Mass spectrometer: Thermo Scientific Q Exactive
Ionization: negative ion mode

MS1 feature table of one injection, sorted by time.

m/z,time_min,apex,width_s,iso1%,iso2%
304.052,9.58,6.8e4,7,-,-
221.018,9.58,6.5e4,8,-,-
127.051,9.58,5.7e4,22,-,-
225.795,9.61,3.4e5,18,-,-
188.045,9.61,3.2e5,17,-,-
173.004,9.61,2.0e5,24,-,-
222.021,9.61,1.6e5,20,-,-
135.050,9.61,1.6e5,185,-,-
228.064,9.61,1.5e5,14,-,-
121.014,9.61,1.2e5,56,-,-
166.983,9.61,1.2e5,165,-,-
154.062,9.61,1.1e5,17,-,-
157.871,9.61,9.5e4,38,-,-
151.040,9.61,8.9e4,146,-,-
85.029,9.61,8.8e4,143,-,-
266.029,9.61,7.2e4,8,-,-
253.032,9.63,3.4e5,41,-,-
365.166,9.63,8.7e4,7,-,-
219.019,9.63,8.3e4,11,-,-
269.125,9.63,8.0e4,10,-,-
147.031,9.63,7.8e4,43,-,-
252.082,9.63,7.5e4,20,-,-
180.041,9.63,7.0e4,31,-,-
218.828,9.63,6.9e4,15,-,-
344.174,9.63,6.1e4,10,-,-
130.957,9.65,7.6e4,15,-,-
150.001,9.65,7.1e4,114,-,-
76.970,9.67,3.5e5,35,-,-
221.093,9.67,2.8e5,11,-,-
204.055,9.67,2.6e5,24,-,-
122.024,9.67,7.5e4,17,-,-
163.040,9.67,5.2e4,31,-,-
226.013,9.67,5.0e4,32,-,-
149.944,9.70,2.6e5,106,-,-
289.079,9.70,2.0e5,24,-,-
284.267,9.70,9.2e4,22,-,-
191.034,9.70,8.0e4,42,-,-
441.152,9.70,7.1e4,13,-,-
294.093,9.70,6.1e4,20,-,-
247.069,9.70,4.8e4,6,-,-
78.918,9.70,4.2e4,16,-,-
87.020,9.72,9.3e4,93,-,-
153.922,9.72,6.2e4,23,-,-
286.911,9.72,5.1e4,23,-,-
312.037,9.72,4.9e4,18,-,-
126.904,9.74,9.8e4,32,-,-
141.070,9.79,7.7e4,27,-,-
243.062,9.79,4.6e4,10,-,-
158.939,9.82,1.2e5,21,-,-
123.988,9.82,5.6e4,18,-,-
125.944,9.82,5.6e4,10,-,-
213.015,9.82,4.7e4,23,-,-
158.126,9.82,4.2e4,30,-,-
139.015,9.84,1.0e5,17,-,-
278.000,9.84,8.0e4,24,-,-
232.068,9.86,2.9e5,34,-,-
150.948,9.86,1.2e5,88,-,-
218.093,9.86,1.1e5,20,-,-
173.957,9.86,7.8e4,30,-,-
174.954,9.86,6.8e4,46,-,-
157.098,9.89,4.4e5,13,8,-
154.947,9.89,3.8e5,55,-,-
196.994,9.89,2.8e5,30,-,-
196.025,9.89,1.6e5,21,-,-
216.900,9.89,1.3e5,16,-,-
256.995,9.89,1.2e5,16,-,-
105.038,9.89,9.2e4,30,-,-
140.963,9.89,8.2e4,36,-,-
190.026,9.89,6.7e4,28,-,-
139.087,9.89,6.6e4,13,-,-
137.024,9.89,5.7e4,23,-,-
332.981,9.89,5.0e4,10,-,-
192.958,9.91,2.4e5,111,-,-
232.979,9.91,1.4e5,52,-,-
124.984,9.91,8.8e4,17,-,-
175.995,9.91,5.0e4,20,-,-
314.945,9.91,4.8e4,17,-,-
159.015,9.91,4.5e4,21,-,-
178.978,9.91,4.4e4,18,-,-
223.020,9.91,4.3e4,21,-,-
180.923,9.91,4.2e4,20,-,-
152.995,9.91,4.1e4,13,-,-
132.981,9.93,2.7e5,23,-,-
116.972,9.93,1.8e5,88,-,-
374.992,9.93,1.4e5,16,-,-
174.056,9.93,8.5e4,18,-,-
240.964,9.93,6.2e4,14,-,-
155.946,9.93,4.2e4,20,-,-
135.971,9.96,2.9e5,27,-,-
130.051,9.96,1.1e5,9,-,-
359.014,9.96,9.4e4,16,-,-
143.991,9.96,6.1e4,20,-,-
224.165,9.98,4.0e5,36,17,-
111.020,9.98,3.9e5,41,11,-
87.009,9.98,2.0e5,144,-,-
123.048,9.98,1.4e5,31,-,-
200.023,9.98,1.1e5,25,-,-
114.019,9.98,9.7e4,152,-,-
165.022,9.98,7.1e4,14,-,-
221.030,9.98,7.0e4,21,-,-
